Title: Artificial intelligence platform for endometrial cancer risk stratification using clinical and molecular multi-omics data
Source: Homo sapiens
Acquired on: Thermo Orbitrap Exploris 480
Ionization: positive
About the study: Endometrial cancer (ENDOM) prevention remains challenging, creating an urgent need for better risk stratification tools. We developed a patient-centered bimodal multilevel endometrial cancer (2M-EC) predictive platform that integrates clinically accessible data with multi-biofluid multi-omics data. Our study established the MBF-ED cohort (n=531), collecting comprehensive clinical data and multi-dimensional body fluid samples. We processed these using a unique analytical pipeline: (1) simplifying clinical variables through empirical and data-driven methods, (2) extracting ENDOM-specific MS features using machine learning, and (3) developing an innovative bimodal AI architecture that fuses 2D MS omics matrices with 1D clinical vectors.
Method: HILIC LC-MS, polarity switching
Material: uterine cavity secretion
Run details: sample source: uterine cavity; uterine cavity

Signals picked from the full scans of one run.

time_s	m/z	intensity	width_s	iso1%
353	118.086	6.2e6	9	-
353	495.124	3.1e6	5	22
353	267.089	2.9e6	4	-
353	128.071	2.4e6	13	9
353	361.139	1.5e6	5	19
353	229.089	1.4e6	4	-
353	558.073	1.3e6	10	23
353	411.163	1.2e6	5	-
353	462.245	9.1e5	5	26
353	130.086	8.2e5	8	-
353	338.075	6.3e5	5	-
353	117.066	6.2e5	10	-
353	112.087	2.3e6	22	-
353	85.076	1.6e6	22	-
353	169.134	1.2e6	19	-
353	129.066	7.8e5	10	-
353	204.098	6.2e5	5	-
354	120.102	6.1e6	11	-
354	228.080	5.7e6	5	-
354	227.114	2.1e6	5	11
354	247.058	1.8e6	5	9
354	102.091	1.6e6	19	-
354	160.097	1.3e6	8	-
354	166.086	9.3e5	7	-
354	418.218	9.2e5	5	22
354	98.984	8.5e5	4	-
354	113.107	7.6e5	5	-
354	291.134	7.1e5	5	-
354	253.611	5.9e5	12	-
354	351.973	5.7e5	2	-
355	468.389	8.3e5	3	-
355	231.145	7.2e5	5	-
355	374.192	6.1e5	3	-
355	222.046	5.6e5	4	-
355	164.128	1.2e6	6	-
356	367.946	1.8e6	4	9
356	146.118	1.4e6	3	-
356	285.014	5.8e5	5	-
357	405.902	1.4e6	4	-
357	186.112	1.3e6	3	-
357	201.934	1.0e6	5	-
357	443.858	8.5e5	3	-
357	322.970	6.1e5	5	-
357	96.928	3.0e6	3	-
357	311.874	1.3e6	4	-
357	274.093	7.8e5	5	-
357	273.919	6.5e5	5	-
358	160.901	2.1e6	33	-
358	349.830	7.4e5	4	-
359	452.700	4.4e6	26	3
359	621.397	2.1e6	6	-
359	489.319	1.5e6	7	-
359	330.059	8.3e5	5	-
359	605.402	5.8e5	5	-
359	693.455	5.5e5	6	-
359	372.752	2.1e6	24	-
359	590.612	2.0e6	5	47
359	508.666	1.9e6	12	-
359	510.664	1.3e6	4	-
359	368.014	8.5e5	5	-
359	646.578	6.7e5	4	-
359	456.696	6.2e5	11	-
359	396.791	5.8e5	11	-
360	314.788	7.1e6	26	4
360	370.754	4.6e6	25	-
360	550.677	2.6e6	9	15
360	606.643	1.5e6	10	-
360	688.588	1.2e6	10	24
360	608.641	1.1e6	8	-
360	505.210	7.6e5	17	29
361	412.764	6.3e6	14	-
361	566.708	2.9e6	9	8
361	468.731	2.7e6	19	-
361	414.762	2.6e6	11	-
361	261.945	2.3e6	6	-
361	648.654	2.1e6	8	25
361	321.019	1.4e6	6	-
361	470.729	1.4e6	19	-
361	704.620	1.2e6	5	-
361	194.905	1.2e6	13	-
361	886.541	7.7e5	5	-
361	706.619	7.6e5	8	-
361	96.928	4.9e6	7	-
361	192.907	4.8e6	10	-
361	372.829	4.3e6	7	6
361	156.042	3.7e6	14	6
361	330.819	3.3e6	10	-
361	290.884	3.2e6	13	-
361	568.783	3.0e6	5	-
361	510.741	2.9e6	9	12
361	470.806	2.8e6	6	10
361	528.848	2.8e6	5	12
361	526.773	2.2e6	6	-
361	428.796	2.1e6	9	-
361	626.825	1.9e6	4	-
361	746.630	1.7e6	5	25
361	706.695	1.7e6	5	20
361	664.685	1.6e6	5	-
361	804.672	1.5e6	5	-
361	570.784	1.4e6	7	-
361	528.771	1.3e6	7	-
361	292.882	1.1e6	11	-
361	806.671	1.0e6	4	-
361	844.608	9.9e5	5	-
361	786.565	9.8e5	5	44
361	430.794	9.7e5	9	-
361	764.661	9.4e5	5	-
361	846.605	9.2e5	5	-
361	626.748	8.9e5	5	-
361	628.826	8.7e5	4	-
361	584.815	8.0e5	5	-
361	722.727	7.9e5	6	-
361	984.515	7.8e5	3	-
361	884.544	6.5e5	5	-
361	242.079	5.8e5	7	-
361	316.920	5.7e5	13	-
362	608.718	3.4e6	5	12
362	666.760	2.1e6	4	-
362	112.896	1.7e6	3	-
362	349.225	1.7e6	3	-
362	624.750	1.3e6	5	-
362	430.871	1.2e6	4	-
362	762.662	1.2e6	5	-
362	668.761	1.1e6	5	-
362	802.598	1.0e6	5	-
362	666.684	9.7e5	6	-
362	764.737	9.6e5	5	-
362	944.581	8.6e5	3	-
362	724.724	6.7e5	4	-
362	804.597	6.5e5	6	-
362	860.640	6.4e5	5	-
362	488.836	6.1e5	5	-
362	904.644	6.1e5	3	-
362	902.650	5.7e5	4	-
363	486.838	1.2e6	7	-
363	126.022	3.3e6	6	-
363	599.875	1.0e6	5	-
363	279.111	9.3e5	15	-
363	86.909	7.2e5	21	-
363	243.945	6.2e5	6	-
363	559.941	5.7e5	5	-
364	263.944	2.7e6	7	-
364	177.879	2.3e6	22	10
364	361.921	2.2e6	7	-
364	84.911	1.6e6	25	-
364	401.943	1.2e6	6	-
364	401.855	8.6e5	6	-
364	311.911	7.7e5	6	-
364	110.027	7.1e5	6	-
364	218.944	6.7e5	11	-
364	539.854	6.1e5	6	-
364	499.833	6.0e5	6	-
364	597.810	5.9e5	6	-
364	555.800	5.6e5	7	-
365	270.065	6.2e6	5	9
365	308.020	3.3e6	5	-
365	168.033	2.5e6	5	-
365	461.964	2.3e6	6	20
365	281.900	2.0e6	6	-
365	214.084	1.3e6	7	-
365	230.079	9.7e5	8	-
365	292.971	8.0e5	5	-
365	710.453	7.9e5	4	-
365	290.010	7.5e5	7	-
365	221.933	7.5e5	7	-
365	390.947	6.1e5	6	-
365	252.054	2.0e6	5	-
365	176.128	1.2e6	5	-
365	499.919	1.1e6	6	-
365	501.898	9.9e5	5	-
365	441.791	8.9e5	7	-
365	205.989	8.5e5	5	-
365	539.768	8.2e5	7	-
365	617.210	7.2e5	7	-
365	637.747	7.0e5	9	-
365	359.845	6.7e5	7	-
365	595.734	5.9e5	7	-
367	132.066	8.2e5	8	-
367	298.852	6.5e5	5	-
367	319.910	6.2e5	8	-
368	222.941	1.6e6	5	-
368	260.897	1.5e6	5	-
369	90.055	5.3e6	5	5
369	334.992	1.3e6	4	-
369	154.020	8.0e5	7	-
369	753.476	7.4e6	3	41
369	533.345	6.7e6	3	27
369	797.502	6.0e6	3	35
369	96.928	4.5e6	6	-
369	489.319	4.4e6	3	27
369	841.528	4.2e6	3	49
369	263.955	3.3e6	7	7
369	245.945	3.1e6	7	-
369	885.556	2.8e6	3	51
369	377.014	2.7e6	6	-
369	445.293	2.2e6	3	26
369	305.966	2.0e6	6	-
369	929.581	1.7e6	3	54
369	649.429	1.4e6	3	-
369	605.403	1.3e6	3	-
369	693.455	1.2e6	3	-
369	973.607	1.1e6	4	-
369	401.267	1.0e6	4	-
369	737.482	9.9e5	3	-
369	781.507	8.3e5	4	46
369	189.978	8.3e5	7	-
369	561.377	7.9e5	4	-
369	517.350	7.5e5	3	-
369	443.878	7.4e5	7	-
369	688.520	6.6e5	4	-
369	644.495	6.6e5	3	-
369	379.012	6.5e5	5	-
369	304.300	6.4e5	3	-
369	534.295	6.0e5	7	-
370	195.977	7.1e6	8	7
370	293.955	5.6e5	7	-
371	112.896	1.6e6	3	-
371	182.058	2.4e6	5	7
371	120.066	2.2e6	9	-
371	74.060	2.0e6	11	-
371	102.055	1.2e6	9	-
371	401.868	8.7e5	8	-
371	365.003	7.3e5	7	-
371	247.943	6.3e5	8	-
372	483.813	1.5e6	8	-
372	265.954	7.8e5	8	-
372	539.779	7.2e5	5	-
372	485.811	6.2e5	9	-
372	403.866	5.6e5	5	-
373	96.928	4.1e6	11	-
373	114.066	1.4e6	30	-
375	230.886	1.2e6	4	-
375	369.094	9.4e5	4	-
375	646.578	5.8e5	10	-
375	118.061	6.2e5	9	-
375	232.842	5.8e5	9	-
376	361.174	3.6e6	3	10
376	454.698	2.4e6	26	-
376	522.279	1.3e6	3	-
376	591.612	7.7e5	8	-
376	265.213	5.8e5	8	-
377	665.423	4.1e6	3	36
377	621.398	3.8e6	3	45
377	577.371	3.8e6	3	36
377	709.450	3.7e6	3	36
377	753.476	3.2e6	3	39
377	797.503	2.5e6	3	-
377	841.529	1.9e6	3	-
377	272.978	1.2e6	10	-
377	605.403	1.1e6	5	-
377	649.428	8.8e5	6	-
377	693.455	8.3e5	5	-
377	781.505	7.3e5	5	-
377	648.576	6.2e5	9	-
377	350.067	5.9e5	7	-
378	386.025	6.8e6	7	15
379	218.905	6.2e5	6	-
379	310.933	5.8e5	9	-
379	348.069	7.3e6	7	12
379	274.093	6.3e6	7	14
379	323.218	5.8e6	7	15
379	292.103	3.1e6	7	14
379	216.907	2.2e6	6	-
379	176.128	1.0e6	11	-
379	216.073	9.3e5	5	-
379	164.935	6.5e5	6	-
380	621.397	3.4e6	3	30
380	533.345	3.0e6	3	29
380	797.502	2.0e6	3	-
380	489.319	1.9e6	3	-
380	445.293	1.5e6	3	-
380	600.468	1.4e6	3	-
380	666.428	1.2e6	3	-
380	304.300	7.0e5	4	-
381	163.110	1.9e6	13	-
381	310.113	1.6e6	7	-
381	365.228	2.3e6	6	-
381	378.133	2.0e6	5	17
381	416.089	1.7e6	5	-
381	355.012	1.0e6	9	-
381	392.968	9.0e5	9	-
381	492.000	8.2e5	5	-
381	454.045	7.4e5	6	-
381	252.108	6.4e5	5	-
381	298.176	6.1e5	7	-
382	102.091	7.0e6	7	-
382	85.029	2.9e6	15	-
382	317.056	2.7e6	9	12
382	151.951	1.1e6	5	-
382	636.085	7.4e5	5	-
382	160.133	6.4e5	11	-
383	291.119	6.6e5	6	-
384	145.050	4.4e6	9	-
385	203.139	1.8e6	11	14
385	282.119	6.5e5	18	-
385	129.066	2.1e6	17	-
385	144.102	1.1e6	7	-
386	230.187	3.8e6	16	14
386	162.122	2.0e6	9	-
387	333.086	3.3e6	5	15
387	288.868	7.6e5	4	-
387	541.116	3.6e6	12	22
387	232.902	1.7e6	5	-
387	84.044	1.6e6	2	-
387	194.139	1.5e6	14	-
387	371.042	1.3e6	5	13
387	318.191	8.4e5	5	-
387	408.998	7.8e5	5	-
388	520.187	5.9e5	11	28
389	117.066	2.2e6	7	-
389	262.129	7.1e5	7	-
389	260.944	4.2e6	8	-
389	444.969	1.2e6	7	-
389	283.063	1.1e6	13	-
389	262.943	1.1e6	7	-
389	216.171	6.1e5	14	-
390	621.397	2.7e6	4	28
390	533.345	2.6e6	4	27
390	577.371	2.6e6	4	37
390	665.424	1.9e6	4	-
390	489.319	1.8e6	4	20
390	445.292	1.2e6	4	24
390	600.468	1.1e6	3	-
390	556.442	1.0e6	3	-
390	688.520	9.6e5	3	-
390	644.494	9.5e5	3	29
390	468.389	9.3e5	5	-
390	512.416	9.2e5	3	-
390	797.502	9.0e5	4	-
390	304.300	7.9e5	4	-
390	152.022	7.5e5	9	-
390	401.266	6.9e5	4	-
391	94.930	5.4e6	3	-
391	101.071	1.7e6	4	-
391	732.546	7.2e5	5	-
391	710.453	5.7e5	8	-
392	422.106	1.8e6	7	16
392	172.133	1.3e6	9	-
392	198.070	9.8e5	16	-
392	407.013	2.3e6	7	11
392	251.967	1.9e6	5	-
392	185.032	1.9e6	7	-
392	101.071	1.8e6	4	-
392	289.923	1.6e6	5	-
392	208.973	1.3e6	7	-
392	591.038	8.0e5	6	21
392	88.039	7.7e5	8	-
392	87.055	7.2e5	9	-
393	279.051	4.8e6	6	8
393	729.414	8.7e5	5	46
393	126.103	7.1e5	13	-
393	157.061	5.7e5	9	-
394	118.086	2.8e6	8	-
394	709.449	1.7e6	3	-
394	133.061	1.6e6	8	-
394	753.476	1.5e6	7	-
394	241.095	1.2e6	5	-
394	162.105	1.0e6	7	-
394	797.502	1.0e6	3	-
394	174.087	9.4e5	9	-
394	574.094	7.5e5	6	-
394	148.043	7.2e5	9	-
394	170.092	3.7e6	8	9
394	481.260	1.2e6	7	-
395	104.107	6.9e6	5	-
395	106.050	2.7e6	8	-
395	227.103	1.6e6	7	-
395	111.055	8.7e5	7	-
395	238.092	8.5e5	5	-
395	255.065	6.6e5	5	-
395	304.176	6.4e5	6	-
395	84.081	6.1e5	13	-
396	162.108	2.9e6	6	-
396	118.086	2.8e6	4	-
396	217.130	2.7e6	7	8
396	83.061	2.4e6	8	-
396	194.033	1.0e6	7	-
396	87.044	8.6e5	7	-
396	198.124	7.2e5	6	-
396	168.077	7.0e5	7	-
396	93.045	6.0e5	7	-
396	236.080	7.6e6	5	10
396	299.058	5.9e6	5	9
396	244.075	3.3e6	4	14
396	231.989	1.4e6	6	-
396	220.082	1.2e6	5	-
396	175.119	1.1e6	11	-
396	95.061	1.1e6	7	-
396	169.134	7.6e5	11	-
396	261.102	7.5e5	4	-
396	276.928	6.8e5	3	-
396	112.087	6.6e5	11	-
396	253.109	6.4e5	11	-
396	202.071	6.3e5	5	-
396	70.065	5.9e5	15	-
396	287.110	5.7e5	5	-
397	480.256	4.7e6	7	-
397	136.062	3.9e6	11	5
397	296.066	1.8e6	3	-
397	208.170	1.5e6	17	-
